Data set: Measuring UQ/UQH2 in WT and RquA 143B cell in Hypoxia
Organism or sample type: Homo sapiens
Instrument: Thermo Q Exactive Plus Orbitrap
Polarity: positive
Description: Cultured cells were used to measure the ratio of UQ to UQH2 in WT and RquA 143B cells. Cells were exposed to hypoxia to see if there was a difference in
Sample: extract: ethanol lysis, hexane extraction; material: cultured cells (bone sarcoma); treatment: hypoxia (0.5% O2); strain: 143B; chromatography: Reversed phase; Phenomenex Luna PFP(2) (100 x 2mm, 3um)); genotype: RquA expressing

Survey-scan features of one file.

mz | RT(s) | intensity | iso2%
784.581 | 283 | 6.5e5 | -
798.637 | 283 | 3.4e5 | -
776.653 | 283 | 2.7e5 | -
745.591 | 283 | 2.7e5 | -
703.574 | 283 | 2.5e5 | -
732.554 | 283 | 1.7e6 | -
748.618 | 283 | 1.1e6 | -
634.626 | 283 | 1.9e5 | -
814.631 | 283 | 6.5e5 | -
763.599 | 283 | 4.5e5 | -
792.589 | 283 | 4.4e5 | -
824.652 | 283 | 3.2e5 | -
802.662 | 283 | 2.6e5 | -
758.569 | 283 | 1.8e6 | -
602.587 | 283 | 1.6e6 | -
620.598 | 283 | 1.5e6 | -
808.580 | 283 | 8.9e5 | -
796.605 | 283 | 7.7e5 | -
810.593 | 283 | 7.7e5 | -
820.616 | 283 | 4.4e5 | -
770.601 | 283 | 4.3e5 | -
816.641 | 283 | 3.3e5 | -
721.595 | 283 | 3.1e5 | -
754.550 | 283 | 2.8e5 | -
780.557 | 283 | 2.6e5 | -
610.593 | 283 | 2.5e5 | -
764.534 | 283 | 2.2e5 | -
794.591 | 283 | 2.0e5 | -
769.585 | 283 | 1.9e5 | -
823.639 | 283 | 1.9e5 | -
616.567 | 284 | 3.4e5 | -
642.578 | 284 | 8.9e5 | -
679.584 | 287 | 2.5e5 | 14
628.616 | 288 | 2.4e5 | -
656.594 | 289 | 3.0e5 | -
634.615 | 289 | 6.8e5 | -
616.604 | 289 | 6.2e5 | -
628.621 | 289 | 2.0e5 | -
614.624 | 289 | 1.2e6 | -
613.612 | 289 | 5.5e5 | -
610.621 | 291 | 4.2e5 | -
638.656 | 291 | 1.8e5 | -
603.522 | 292 | 4.7e5 | -
608.597 | 292 | 2.6e5 | -
862.721 | 292 | 3.1e5 | -
752.409 | 292 | 2.4e5 | -
863.710 | 292 | 2.3e5 | -
750.408 | 293 | 4.0e5 | -
645.540 | 293 | 1.9e5 | -
783.571 | 293 | 3.3e5 | -
834.680 | 293 | 2.6e5 | -
815.627 | 293 | 3.3e5 | -
794.588 | 293 | 3.2e5 | -
647.459 | 293 | 8.8e6 | 12
749.624 | 293 | 3.7e5 | -
703.573 | 293 | 2.2e5 | -
836.600 | 293 | 3.0e5 | -
816.645 | 293 | 2.6e5 | -
751.411 | 293 | 2.1e5 | -
814.629 | 293 | 7.0e5 | -
820.617 | 293 | 3.7e5 | 71
824.652 | 293 | 2.9e5 | -
812.615 | 293 | 2.6e5 | -
776.653 | 293 | 2.2e5 | -
802.662 | 293 | 2.1e5 | -
798.639 | 293 | 2.6e5 | -
619.528 | 293 | 2.3e5 | -
636.629 | 294 | 1.9e5 | -
610.184 | 294 | 2.7e6 | 44
670.610 | 294 | 4.6e6 | 11
630.618 | 295 | 6.5e6 | -
648.629 | 295 | 6.6e6 | -
674.643 | 296 | 2.2e5 | -
604.603 | 298 | 2.7e6 | -
622.613 | 298 | 2.6e6 | -
644.593 | 298 | 6.4e5 | 12
606.617 | 301 | 3.9e5 | -
650.644 | 302 | 2.0e6 | 12
662.645 | 303 | 3.4e5 | -
644.631 | 303 | 3.2e5 | 26
616.639 | 303 | 2.1e5 | -
684.628 | 304 | 2.1e5 | -
626.629 | 304 | 2.0e5 | -
624.629 | 305 | 8.6e5 | -
615.622 | 305 | 2.9e5 | -
646.613 | 305 | 1.9e5 | -
618.618 | 306 | 1.3e6 | 14
636.629 | 306 | 1.2e6 | -
658.610 | 306 | 8.6e5 | 12
600.609 | 309 | 1.9e5 | -
615.572 | 310 | 1.1e6 | 10
638.652 | 311 | 3.4e5 | 38
676.660 | 311 | 7.2e5 | 13
658.650 | 311 | 6.0e5 | 22
698.641 | 311 | 2.1e5 | -
684.203 | 312 | 2.9e6 | 52
632.634 | 314 | 7.3e6 | 18
672.626 | 314 | 2.2e6 | 12
650.644 | 314 | 7.2e6 | -
864.681 | 315 | 2.7e5 | -
635.651 | 316 | 3.9e5 | -
608.638 | 316 | 3.3e5 | -
615.622 | 317 | 3.7e5 | -
652.659 | 324 | 1.5e6 | 12
864.724 | 325 | 4.1e5 | 28
664.660 | 325 | 3.5e5 | -
646.650 | 325 | 3.0e5 | -
636.665 | 336 | 8.0e5 | 13
678.675 | 337 | 5.0e5 | 14
848.691 | 338 | 7.7e6 | 28
660.665 | 338 | 4.9e5 | -
615.632 | 338 | 4.3e5 | 17
628.634 | 338 | 2.3e5 | -
870.575 | 341 | 4.0e5 | 27
758.222 | 345 | 1.5e6 | 59
722.505 | 355 | 1.9e5 | -
834.239 | 396 | 4.8e5 | -
833.240 | 396 | 5.6e5 | -
832.240 | 397 | 7.1e5 | -
881.756 | 424 | 2.1e5 | 20
855.740 | 428 | 1.9e5 | -
906.258 | 461 | 4.0e5 | 78
790.514 | 469 | 2.0e5 | -
790.514 | 472 | 1.9e5 | -
790.538 | 475 | 2.0e5 | -
790.515 | 486 | 2.1e5 | -
790.514 | 500 | 1.9e5 | -
790.538 | 502 | 1.9e5 | -
615.636 | 572 | 1.9e5 | -
811.600 | 583 | 4.1e5 | -
818.595 | 583 | 4.7e5 | -
790.524 | 583 | 8.1e6 | -
706.530 | 583 | 2.6e6 | -
820.621 | 583 | 1.5e6 | 106
824.641 | 583 | 1.1e6 | -
836.621 | 583 | 1.0e6 | -
838.640 | 583 | 4.7e5 | -
848.648 | 583 | 4.0e5 | -
840.661 | 583 | 3.4e5 | -
897.712 | 583 | 2.3e5 | -
860.621 | 583 | 2.3e5 | -
623.502 | 583 | 2.0e5 | -
788.616 | 583 | 1.7e7 | -
748.515 | 583 | 1.2e7 | 14
760.586 | 583 | 1.1e7 | -
774.642 | 583 | 9.1e6 | -
740.523 | 583 | 7.9e6 | 13
786.601 | 583 | 7.6e6 | -
764.518 | 583 | 4.0e6 | -
732.555 | 583 | 3.9e6 | -
772.622 | 583 | 3.8e6 | -
814.634 | 583 | 3.8e6 | -
792.579 | 583 | 2.2e6 | -
722.507 | 583 | 2.0e6 | -
808.589 | 583 | 1.9e6 | -
744.590 | 583 | 1.8e6 | -
816.661 | 583 | 1.5e6 | -
812.621 | 583 | 1.4e6 | -
834.604 | 583 | 1.3e6 | -
798.638 | 583 | 1.3e6 | -
778.572 | 583 | 1.2e6 | -
802.670 | 583 | 1.1e6 | -
870.694 | 583 | 1.0e6 | 17
793.592 | 583 | 9.9e5 | -
794.605 | 583 | 9.5e5 | -
800.653 | 583 | 9.2e5 | -
804.596 | 583 | 8.3e5 | -
850.658 | 583 | 6.1e5 | -
852.679 | 583 | 5.9e5 | -
825.659 | 583 | 5.8e5 | -
842.684 | 583 | 5.7e5 | -
799.652 | 583 | 5.6e5 | -
828.677 | 583 | 4.7e5 | 25
864.651 | 583 | 4.1e5 | -
826.673 | 583 | 3.9e5 | -
649.517 | 583 | 3.8e5 | -
866.669 | 583 | 3.3e5 | -
863.656 | 583 | 2.6e5 | -
607.498 | 583 | 2.5e5 | -
920.710 | 583 | 2.4e5 | 61
892.692 | 583 | 2.1e5 | 102
946.726 | 583 | 1.9e5 | -
758.570 | 583 | 5.2e6 | -
796.599 | 583 | 3.4e6 | -
734.570 | 583 | 2.7e6 | -
780.591 | 583 | 2.7e6 | 42
748.637 | 583 | 1.6e6 | -
810.601 | 583 | 1.2e6 | -
752.556 | 583 | 1.1e6 | -
844.682 | 583 | 7.2e5 | -
862.634 | 583 | 5.2e5 | -
854.691 | 583 | 2.7e5 | -
710.512 | 583 | 2.2e5 | 20
868.683 | 583 | 2.1e5 | -
827.689 | 583 | 2.1e5 | -
729.574 | 583 | 1.9e5 | -
746.582 | 583 | 1.3e7 | -
766.538 | 583 | 8.4e6 | -
754.575 | 583 | 1.6e6 | 24
770.607 | 583 | 1.3e6 | -
805.586 | 583 | 4.7e5 | -
896.707 | 583 | 4.0e5 | -
776.020 | 583 | 3.4e5 | -
730.581 | 583 | 3.1e5 | -
702.545 | 583 | 2.7e5 | -
717.564 | 583 | 2.7e5 | -
789.044 | 583 | 2.2e5 | -
807.586 | 583 | 2.1e5 | -
777.643 | 583 | 2.1e5 | -
777.007 | 583 | 1.9e5 | -
813.690 | 583 | 3.0e6 | -
605.548 | 583 | 1.1e6 | -
806.598 | 583 | 4.8e5 | -
847.454 | 583 | 4.3e5 | -
775.021 | 583 | 3.3e5 | -
848.470 | 583 | 3.1e5 | -
728.558 | 583 | 3.0e5 | -
783.020 | 583 | 2.9e5 | 101
736.576 | 583 | 2.7e5 | -
846.456 | 583 | 2.3e5 | -
818.063 | 583 | 2.1e5 | -
805.449 | 583 | 5.9e5 | -
797.028 | 583 | 3.3e5 | -
810.077 | 583 | 2.5e5 | -
790.025 | 583 | 2.0e5 | -
803.474 | 583 | 4.0e5 | -
802.065 | 583 | 2.0e5 | -
790.035 | 584 | 2.4e5 | -
797.441 | 584 | 1.9e5 | -
837.641 | 584 | 3.1e5 | -
806.452 | 584 | 3.9e5 | -
796.056 | 584 | 3.0e5 | -
803.068 | 584 | 2.7e5 | -
806.057 | 584 | 2.5e5 | -
786.010 | 584 | 2.3e5 | -
864.505 | 584 | 1.9e5 | -
817.075 | 584 | 1.8e5 | -
823.457 | 584 | 4.7e5 | -
804.465 | 584 | 4.0e5 | -
776.528 | 584 | 3.1e5 | -
822.455 | 584 | 3.0e5 | -
891.535 | 584 | 2.8e5 | 35
862.481 | 584 | 2.6e5 | -
845.691 | 584 | 2.4e5 | -
809.086 | 584 | 2.2e5 | -
861.473 | 584 | 2.1e5 | -
866.682 | 584 | 2.0e5 | -
837.496 | 584 | 1.9e5 | -
788.053 | 584 | 1.8e5 | -
805.436 | 584 | 6.2e5 | -
890.521 | 584 | 2.4e5 | -
841.728 | 584 | 2.4e5 | -
792.020 | 584 | 2.0e5 | -
849.493 | 584 | 2.6e5 | -
782.034 | 584 | 2.3e5 | -
783.027 | 584 | 2.3e5 | -
802.501 | 584 | 1.9e5 | -
824.460 | 584 | 3.1e5 | -
846.464 | 584 | 2.2e5 | -
755.023 | 584 | 2.0e5 | -
815.680 | 585 | 2.2e6 | -
817.675 | 585 | 4.3e5 | -
790.536 | 585 | 1.9e6 | -
815.707 | 585 | 2.1e6 | -
817.705 | 585 | 4.2e5 | -
862.633 | 585 | 3.3e5 | -
826.674 | 585 | 2.2e5 | -
848.650 | 585 | 2.1e5 | -
614.623 | 585 | 2.4e5 | 28
828.678 | 585 | 2.4e5 | -
748.530 | 586 | 5.7e6 | -
821.627 | 586 | 4.8e5 | -
817.702 | 587 | 3.4e5 | -
815.686 | 597 | 7.3e5 | -
811.644 | 598 | 1.8e5 | -
